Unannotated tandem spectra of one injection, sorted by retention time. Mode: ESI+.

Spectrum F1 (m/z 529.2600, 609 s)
238.114:55 287.134:40 304.122:34 315.160:37 315.178:44 358.788:50 365.147:999 366.150:205 371.157:68 371.175:74 411.159:37 427.972:47 437.218:116 487.253:78

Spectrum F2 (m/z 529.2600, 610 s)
112.106:169 210.087:139 211.108:97 222.977:152 227.170:88 277.113:104 306.156:101 365.131:408 365.150:999 366.146:239 366.160:199 367.144:88 385.212:88 499.582:149

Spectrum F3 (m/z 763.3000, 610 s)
165.095:25 229.047:13 299.112:36 382.157:12 420.095:14 453.179:13 554.729:19 575.775:20 677.771:28 712.989:17 720.277:22 720.779:23 722.210:13 763.306:999

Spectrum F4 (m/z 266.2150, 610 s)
93.014:190 98.984:999 98.990:578 101.949:197 118.925:190 135.040:226 166.127:183 223.124:190 223.197:183 237.127:225 239.106:204 251.171:197 252.108:285 252.153:305

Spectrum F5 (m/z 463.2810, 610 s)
95.092:893 112.110:616 156.100:935 171.062:680 185.120:574 211.150:765 275.093:637 345.215:914 355.178:723 381.122:616 423.143:871 423.272:765 428.316:999 446.241:531

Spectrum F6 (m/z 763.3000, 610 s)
367.135:18 412.176:14 482.181:16 536.144:19 539.228:38 634.258:32 669.766:15 677.274:17 689.455:18 711.293:18 711.781:13 720.277:33 720.771:14 763.307:999

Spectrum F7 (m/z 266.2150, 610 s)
81.077:187 98.063:116 98.986:999 109.099:136 147.079:85 152.108:85 166.080:88 179.080:82 182.153:95 183.119:85 184.039:139 193.098:136 208.204:180 224.198:129

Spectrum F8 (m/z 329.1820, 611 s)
117.074:38 117.080:29 129.080:29 157.067:33 171.077:48 171.083:41 172.085:31 187.112:999 188.106:36 188.119:182 213.128:108 227.139:33 227.152:35 269.189:47

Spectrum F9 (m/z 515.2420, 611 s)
105.075:627 114.097:666 166.095:940 214.912:999 227.108:451 255.126:999 260.867:431 277.065:451 308.225:470 312.116:999 347.725:725 349.219:843 449.269:607 475.288:470

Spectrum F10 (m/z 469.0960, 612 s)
143.075:102 216.114:288 216.125:111 255.175:189 268.067:108 271.178:130 272.175:999 284.249:108 285.198:172 299.155:317 299.171:317 342.213:104 371.155:185 371.274:143

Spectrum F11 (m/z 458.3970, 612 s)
91.064:48 130.044:45 135.086:52 140.012:56 163.133:51 219.169:45 237.168:77 339.308:135 339.327:999 339.342:161 340.314:60 340.327:121 417.167:57 419.196:42

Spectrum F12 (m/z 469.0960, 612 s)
216.106:97 216.116:126 270.183:95 271.162:93 271.172:153 272.178:999 272.190:252 273.177:165 285.188:103 299.166:408 300.166:218 335.197:134 367.125:91 403.242:89

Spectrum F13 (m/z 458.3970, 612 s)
109.106:79 119.092:43 121.067:65 189.099:48 204.983:85 221.098:80 249.090:80 249.274:51 317.126:108 339.328:999 340.316:70 340.333:242 367.203:44 417.315:101

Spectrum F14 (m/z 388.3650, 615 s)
91.057:999 136.113:60 151.111:42 166.099:55 203.163:48 231.153:57 296.328:422 296.340:916 296.354:178 297.335:280 297.355:74 342.259:86 347.157:64 347.243:42

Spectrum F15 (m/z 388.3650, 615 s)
91.053:562 92.065:63 98.109:84 217.192:77 221.122:50 236.245:77 296.324:579 296.338:999 297.337:117 307.315:69 328.295:92 342.165:52 347.247:59 361.096:52

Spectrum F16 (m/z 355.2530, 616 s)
137.055:326 153.085:186 164.903:411 193.108:233 223.168:326 225.047:186 254.875:341 269.056:279 281.147:666 289.231:178 310.184:186 314.247:194 315.230:999 355.252:519

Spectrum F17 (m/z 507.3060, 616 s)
286.009:131 299.017:87 326.031:90 352.234:96 354.088:90 355.084:135 366.150:85 371.229:87 380.114:148 384.123:129 385.114:577 426.137:81 467.199:384 467.213:999

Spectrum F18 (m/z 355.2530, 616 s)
104.070:308 119.090:592 143.090:543 164.883:395 175.150:345 180.870:419 199.150:407 207.071:407 229.182:370 231.919:407 254.868:999 254.883:888 269.127:345 315.252:937

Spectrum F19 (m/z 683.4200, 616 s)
203.090:666 220.122:932 249.134:488 370.133:622 391.082:999 416.919:644 532.887:666 560.314:799 577.942:733 639.180:888 643.044:511 648.268:777 648.355:999

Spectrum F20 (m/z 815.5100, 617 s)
133.925:10 187.115:54 355.286:11 401.259:12 403.218:12 507.260:11 636.265:32 643.044:14 733.288:71 733.313:16 735.305:12 774.322:12 775.212:20 815.514:999

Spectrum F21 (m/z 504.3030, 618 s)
148.041:169 209.021:192 252.115:158 287.138:203 354.997:237 381.117:852 382.121:327 383.110:999 383.126:931 410.741:293 418.209:197 476.300:186 486.243:164 496.436:209

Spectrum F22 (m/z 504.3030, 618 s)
130.043:728 133.092:555 216.995:617 335.075:493 338.142:481 381.106:654 381.128:456 381.818:407 382.128:605 383.120:999 389.161:716 402.270:568 406.433:481 424.148:657

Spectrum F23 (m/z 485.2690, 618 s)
109.103:266 121.070:444 147.091:266 163.923:255 235.096:399 281.198:366 301.181:266 371.168:277 406.262:999 422.324:244 441.248:455 444.219:266 444.254:588 445.259:422

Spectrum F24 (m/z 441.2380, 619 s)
97.066:297 243.107:486 261.183:324 305.259:310 308.237:284 359.167:999 363.267:324 369.217:310 378.194:405 398.717:337 400.354:310 401.284:891 422.472:364 425.135:297

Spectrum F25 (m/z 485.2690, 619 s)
133.081:500 146.100:613 277.094:817 279.080:590 282.848:454 287.217:454 311.987:522 337.227:568 371.171:999 376.728:545 388.285:500 393.663:545 415.030:477 433.752:477

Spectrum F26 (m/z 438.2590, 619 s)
71.082:393 137.002:852 151.112:393 170.087:393 201.117:541 251.174:639 253.217:393 265.028:442 315.860:426 347.204:508 354.352:409 357.814:999 375.300:409 385.298:491

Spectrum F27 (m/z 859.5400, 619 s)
282.150:46 304.756:35 308.745:25 436.198:29 464.085:57 562.200:28 573.154:30 645.096:27 654.002:25 721.320:27 819.465:26 819.959:36 845.608:32 859.542:999

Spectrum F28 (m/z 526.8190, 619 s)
110.039:81 210.187:40 227.156:42 230.099:51 248.135:51 248.214:48 277.210:42 335.262:59 389.185:42 398.220:42 405.952:44 481.202:46 487.236:999 487.260:178

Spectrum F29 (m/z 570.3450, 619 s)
101.074:432 117.099:469 169.097:284 258.209:308 283.003:370 301.219:358 371.096:358 371.158:526 371.173:296 371.186:428 383.228:321 454.303:407 490.492:567 570.341:999

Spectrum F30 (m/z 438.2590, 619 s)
103.070:269 137.065:999 159.974:269 191.060:308 239.169:372 255.180:897 268.224:359 338.254:308 357.142:500 370.145:308 371.152:461 371.166:615 391.208:308 430.501:295

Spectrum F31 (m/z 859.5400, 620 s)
154.085:31 407.099:44 487.226:33 655.348:54 680.416:35 688.415:35 705.413:31 713.917:45 727.227:45 801.140:35 810.600:35 819.123:42 830.921:35 859.546:999

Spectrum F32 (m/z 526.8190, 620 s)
133.102:225 186.935:237 191.126:162 253.030:137 269.142:356 270.150:156 329.198:181 342.143:137 436.378:181 455.109:225 483.092:187 486.183:162 487.228:999 487.247:402

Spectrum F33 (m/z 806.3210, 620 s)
285.027:13 347.181:21 376.321:14 453.184:31 565.876:13 620.714:15 643.252:14 668.771:13 711.298:36 712.304:13 754.286:18 764.832:42 772.193:16 806.326:999

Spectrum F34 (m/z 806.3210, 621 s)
133.085:20 175.132:23 195.065:36 360.038:21 548.229:70 594.843:19 651.078:17 668.766:36 702.993:27 721.316:42 734.501:36 754.298:26 763.297:19 806.325:999

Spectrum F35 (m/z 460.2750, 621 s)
132.082:426 133.109:606 163.151:393 204.112:360 207.063:344 224.042:344 229.153:671 238.126:360 271.139:999 303.059:459 307.092:704 334.213:409 356.226:344 400.217:409

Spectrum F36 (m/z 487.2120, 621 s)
93.067:56 142.948:130 213.127:106 248.910:56 251.157:64 289.790:58 295.183:119 301.143:72 365.152:999 387.809:58 405.051:72 445.226:80 446.276:222 447.296:72

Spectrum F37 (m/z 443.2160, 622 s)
199.113:434 230.112:394 249.080:394 264.982:434 266.023:355 274.068:342 286.260:999 315.131:723 321.207:329 342.238:368 360.277:394 403.275:421 408.223:841 413.242:368

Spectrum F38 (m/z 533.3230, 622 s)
167.113:509 188.111:672 193.932:563 218.139:890 278.097:727 341.271:545 369.127:690 390.201:563 410.147:999 416.190:945 442.776:599 497.352:909 504.882:854 515.376:654

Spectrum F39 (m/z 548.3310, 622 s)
136.932:436 153.056:418 177.114:363 216.181:381 221.097:509 300.039:999 365.081:400 370.727:436 406.132:618 445.285:400 465.944:381 478.337:527 513.306:745 517.360:581

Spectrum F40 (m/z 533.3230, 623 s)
101.024:193 158.124:212 209.084:318 287.135:221 320.018:212 390.906:327 392.182:250 397.192:221 416.317:346 448.276:299 471.974:212 494.532:375 517.289:481 533.320:999

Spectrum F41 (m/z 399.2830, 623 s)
79.059:616 139.122:383 179.091:372 189.023:266 214.111:468 275.141:330 279.344:999 290.282:266 318.144:276 351.710:340 359.132:765 359.206:319 359.228:404 382.295:478

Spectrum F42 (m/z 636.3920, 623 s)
95.039:95 130.041:175 223.172:95 248.803:95 307.160:135 313.166:130 320.288:150 322.302:95 426.003:105 452.931:190 529.114:160 586.190:95 615.369:155 636.388:999

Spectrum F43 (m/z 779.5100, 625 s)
151.085:24 204.159:21 211.224:19 378.305:27 419.442:29 448.683:22 499.020:22 523.392:25 610.050:19 719.464:28 721.469:23 722.315:19 779.516:999

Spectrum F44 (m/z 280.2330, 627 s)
67.056:136 81.070:271 83.087:160 91.053:183 93.073:270 95.087:513 107.087:264 109.103:186 119.088:117 121.103:253 123.115:211 133.102:173 147.118:140 202.052:999

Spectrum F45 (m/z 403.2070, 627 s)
111.005:117 111.011:291 129.016:999 129.026:591 139.005:558 157.006:87 157.014:349 185.083:427 277.159:67 304.221:215 328.309:114 366.406:160 366.426:106 367.413:271

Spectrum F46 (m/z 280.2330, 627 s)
69.072:249 81.067:367 83.088:310 91.054:445 93.073:481 95.086:999 105.072:370 107.085:319 109.103:708 119.084:372 121.102:322 133.103:278 147.121:274 202.052:568

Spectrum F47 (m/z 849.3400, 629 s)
59.048:52 117.094:89 289.199:43 291.221:55 454.192:61 539.202:46 561.193:43 699.061:46 754.291:46 778.699:45 806.319:52 807.353:74 832.598:37 849.348:999

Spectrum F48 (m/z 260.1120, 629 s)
121.102:618 123.119:785 134.098:856 136.927:486 147.033:571 147.120:452 204.095:476 215.095:547 216.084:523 230.170:999 242.123:452 245.100:785 245.117:500 260.114:429

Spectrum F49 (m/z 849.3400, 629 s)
103.075:22 173.120:21 175.133:34 281.102:19 541.415:31 647.057:24 677.277:21 730.801:28 739.514:28 758.774:20 760.126:47 814.960:23 815.356:54 849.342:999

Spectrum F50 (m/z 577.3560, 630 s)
207.068:279 301.083:314 304.155:360 339.151:244 353.095:999 419.182:302 441.141:290 444.172:256 452.675:325 462.170:267 483.559:418 495.067:279 535.392:290 560.319:395

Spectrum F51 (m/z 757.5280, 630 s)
101.060:999 159.101:125 177.928:122 184.076:122 186.082:102 230.149:159 289.170:94 433.235:71 530.262:79 602.569:79 675.730:74 675.977:91 717.256:179 723.321:122

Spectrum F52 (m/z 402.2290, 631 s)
94.075:233 107.083:225 124.048:200 129.015:425 144.966:225 149.099:283 174.053:200 237.144:208 277.128:208 321.322:999 321.337:988 325.178:791 361.290:341 384.277:275

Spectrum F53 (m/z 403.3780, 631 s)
193.106:304 194.854:238 205.154:304 287.171:298 293.142:377 310.140:353 321.323:840 321.337:999 322.329:657 322.342:475 322.956:502 323.190:287 341.015:320 368.335:361

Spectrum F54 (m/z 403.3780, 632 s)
108.998:431 130.043:345 167.113:307 183.113:287 191.052:316 195.072:249 230.195:249 259.072:479 321.330:676 322.331:999 322.340:498 334.166:326 362.268:556 366.410:345

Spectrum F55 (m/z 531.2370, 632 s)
226.095:694 252.191:638 271.876:722 281.078:694 338.962:666 343.186:610 366.140:861 388.229:999 454.090:694 468.300:610 491.148:638 491.224:971 497.310:804 514.397:694

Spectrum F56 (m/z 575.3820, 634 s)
209.072:202 296.799:192 297.243:269 434.070:279 445.071:231 493.950:394 524.309:221 531.247:221 533.252:298 539.286:192 540.220:192 564.747:221 567.839:682 575.377:999

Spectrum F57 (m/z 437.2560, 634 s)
87.087:954 111.117:636 169.018:750 225.894:681 241.021:545 278.190:522 282.299:545 307.277:999 351.217:613 391.233:613 396.204:591 406.116:659 419.070:500 419.293:681

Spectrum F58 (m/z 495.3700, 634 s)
81.076:305 89.059:999 89.066:416 113.132:337 133.085:700 175.034:273 239.241:368 271.126:315 294.089:284 298.131:389 317.180:315 448.360:305 450.945:305 477.294:305

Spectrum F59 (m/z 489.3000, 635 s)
133.985:577 221.124:577 225.137:466 243.129:511 273.192:555 280.165:533 344.947:955 367.160:533 381.281:577 399.204:466 406.981:466 447.337:511 454.210:555 462.417:999

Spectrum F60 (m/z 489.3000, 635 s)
137.137:459 207.117:999 214.174:573 239.090:540 273.156:426 329.275:459 365.656:410 378.240:442 431.200:442 442.333:426 448.276:492 449.090:524 449.384:524 453.017:410

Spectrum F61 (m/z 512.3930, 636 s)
87.045:427 89.055:266 89.062:999 127.145:118 133.085:938 177.115:206 245.118:128 327.201:240 327.219:280 404.705:280 413.203:280 471.163:118 495.277:137 496.334:123

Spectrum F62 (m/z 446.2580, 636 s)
161.135:294 203.184:270 205.115:282 228.145:388 233.191:482 281.033:740 330.053:282 387.260:282 401.310:470 405.083:411 405.159:470 405.272:999 410.439:305 428.184:905

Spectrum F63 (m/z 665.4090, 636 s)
142.910:523 224.168:594 309.868:475 321.246:523 360.199:737 457.276:594 508.049:571 536.619:475 554.215:594 556.772:547 582.971:500 586.390:571 612.357:571 625.357:999

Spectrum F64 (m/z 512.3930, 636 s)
71.086:370 85.101:305 89.060:824 133.086:999 143.088:279 177.097:279 177.110:259 209.120:195 239.099:363 312.155:201 358.267:188 385.232:188 429.262:207 471.373:214

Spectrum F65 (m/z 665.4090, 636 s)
151.064:727 257.189:635 333.237:938 351.311:999 360.816:606 387.939:575 415.922:696 547.191:727 561.538:635 582.973:635 584.930:606 643.289:635 649.850:606 655.165:635

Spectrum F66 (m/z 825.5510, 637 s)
440.266:40 447.254:60 482.181:47 500.697:53 591.665:60 694.927:60 735.074:53 778.389:86 780.398:49 785.358:47 816.996:42 825.539:999

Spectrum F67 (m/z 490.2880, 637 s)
83.008:526 178.058:552 193.938:789 246.073:552 275.116:657 324.078:631 350.200:631 354.309:578 364.175:789 367.803:552 387.723:762 415.267:710 449.331:631 457.295:999

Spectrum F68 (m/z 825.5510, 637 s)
262.044:24 339.050:52 401.153:18 478.774:38 481.862:17 512.274:23 558.119:35 560.435:18 647.881:22 681.931:87 701.942:26 748.804:22 781.016:39 825.555:999

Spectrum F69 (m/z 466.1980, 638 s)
85.083:118 89.058:241 114.062:174 177.090:140 224.939:175 279.202:123 297.175:140 303.140:140 323.129:167 380.247:175 384.249:999 385.179:193 385.195:234 389.200:158

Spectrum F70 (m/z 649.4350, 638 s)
101.060:452 133.079:339 240.143:999 247.128:377 336.126:358 341.068:396 350.177:452 365.190:452 456.169:603 471.165:358 515.715:433 529.489:980 567.465:415 631.815:678

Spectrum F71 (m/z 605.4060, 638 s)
199.094:100 263.234:145 291.210:100 310.066:93 373.193:93 381.240:107 445.210:114 483.811:97 505.014:97 570.379:110 576.387:90 584.413:114 589.389:114 605.411:999

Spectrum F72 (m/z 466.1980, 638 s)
224.945:999 224.958:366 244.166:158 293.195:169 302.034:202 365.209:131 384.238:448 384.253:792 384.272:597 385.869:229 386.259:137 390.315:180 449.266:197 453.890:153

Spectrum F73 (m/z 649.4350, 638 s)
133.085:381 134.087:333 153.082:999 181.957:365 229.119:317 273.107:317 292.187:539 353.127:285 380.957:396 391.213:381 507.299:333 552.320:333 565.117:301 603.359:301

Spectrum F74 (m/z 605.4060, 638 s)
133.090:362 162.954:562 195.058:325 229.212:999 230.069:312 249.057:312 253.225:375 254.097:312 385.188:412 407.476:300 482.180:387 484.034:312 549.322:300 571.943:625

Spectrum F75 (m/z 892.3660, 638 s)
160.985:46 295.104:29 456.653:20 480.821:27 505.386:31 537.752:20 559.408:25 625.728:23 659.411:24 753.019:21 763.810:29 811.629:24 825.154:51 892.365:999

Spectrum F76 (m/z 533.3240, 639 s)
102.089:387 124.087:537 141.092:566 214.845:790 287.155:432 299.246:462 311.299:999 312.291:760 371.306:656 384.948:537 405.179:537 435.320:447 488.204:581 495.266:507

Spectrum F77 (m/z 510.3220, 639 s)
150.067:345 164.137:224 175.144:164 181.106:182 311.272:297 311.292:999 311.304:988 312.298:600 335.219:200 338.917:248 403.064:224 430.695:182 469.249:230 473.307:230

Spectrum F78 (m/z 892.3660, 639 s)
414.889:42 449.124:40 575.514:51 667.087:31 677.256:31 712.299:48 808.947:37 819.425:37 823.625:39 832.392:54 875.133:34 877.196:34 887.567:34 892.365:999

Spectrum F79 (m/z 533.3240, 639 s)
115.056:403 121.101:384 151.110:922 189.024:768 312.305:519 364.272:730 386.188:423 390.945:480 393.902:403 399.263:384 419.250:999 451.791:692 488.263:461 506.399:461

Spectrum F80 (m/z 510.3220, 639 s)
58.066:114 82.953:175 248.124:97 250.121:114 260.809:97 281.181:102 281.248:114 311.282:219 311.300:999 312.164:85 351.194:138 371.175:85 469.101:106 469.227:203

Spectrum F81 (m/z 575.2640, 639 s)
111.078:627 287.162:767 302.158:929 305.103:558 318.998:720 333.111:999 343.225:581 361.318:488 439.307:604 489.038:650 493.263:929 494.253:511 535.300:558 540.477:558

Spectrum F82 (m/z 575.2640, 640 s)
102.067:369 117.078:999 148.035:384 267.139:369 301.994:369 313.208:399 319.335:584 446.295:353 447.302:507 458.187:384 535.243:384 545.323:353 557.375:369 564.501:384

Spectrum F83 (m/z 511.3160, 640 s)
105.034:131 207.065:179 215.051:105 235.095:101 309.223:153 323.243:179 343.212:127 344.234:131 350.027:131 351.802:114 466.208:232 470.065:302 470.231:109 511.319:999

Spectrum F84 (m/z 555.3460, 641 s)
133.082:203 133.088:240 177.119:999 257.093:194 259.209:185 278.135:185 283.185:194 295.173:185 357.157:231 384.011:287 448.344:277 451.181:194 488.199:370 547.311:203

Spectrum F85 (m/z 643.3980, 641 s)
127.079:97 177.114:101 186.076:97 224.959:168 239.158:133 285.990:117 459.282:105 485.409:199 512.923:140 562.128:218 586.117:218 626.512:129 627.490:187 643.403:999

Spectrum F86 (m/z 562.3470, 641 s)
149.014:464 151.154:678 157.995:517 193.098:749 224.120:624 255.159:624 326.769:500 334.671:749 354.223:446 355.228:999 502.412:964 519.438:910 544.292:464 545.297:785

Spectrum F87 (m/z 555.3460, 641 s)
89.060:293 99.130:252 109.028:242 133.085:242 177.116:384 254.904:262 411.038:232 455.365:999 472.968:323 474.970:293 488.212:384 513.005:313 515.242:232 515.267:393

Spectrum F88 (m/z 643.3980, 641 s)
147.085:352 177.110:500 199.131:408 228.125:445 277.212:371 305.248:686 306.260:999 317.219:426 361.793:482 363.270:668 432.269:482 447.264:371 485.165:389 559.125:593

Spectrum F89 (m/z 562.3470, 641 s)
105.072:257 228.075:197 231.117:111 312.168:116 323.312:242 354.213:136 410.764:131 416.305:152 450.181:136 480.182:131 486.809:126 545.153:121 545.372:162 562.353:999

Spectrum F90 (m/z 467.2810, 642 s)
89.064:539 174.105:187 185.071:203 306.115:336 307.187:476 344.170:289 344.840:234 345.178:187 367.207:211 369.206:320 385.182:999 426.269:476 427.203:226 429.130:382

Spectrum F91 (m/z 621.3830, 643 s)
93.070:390 140.117:328 289.170:390 293.282:359 295.189:390 322.242:328 324.171:328 335.001:312 383.265:999 495.267:671 534.099:421 573.082:328 586.565:359 589.328:312

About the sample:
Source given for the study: cover crops
Preparation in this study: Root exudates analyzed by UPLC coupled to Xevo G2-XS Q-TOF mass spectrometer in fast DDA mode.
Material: root exudate
Dataset: CoverCrop RootExudates LCMS/MS DDA
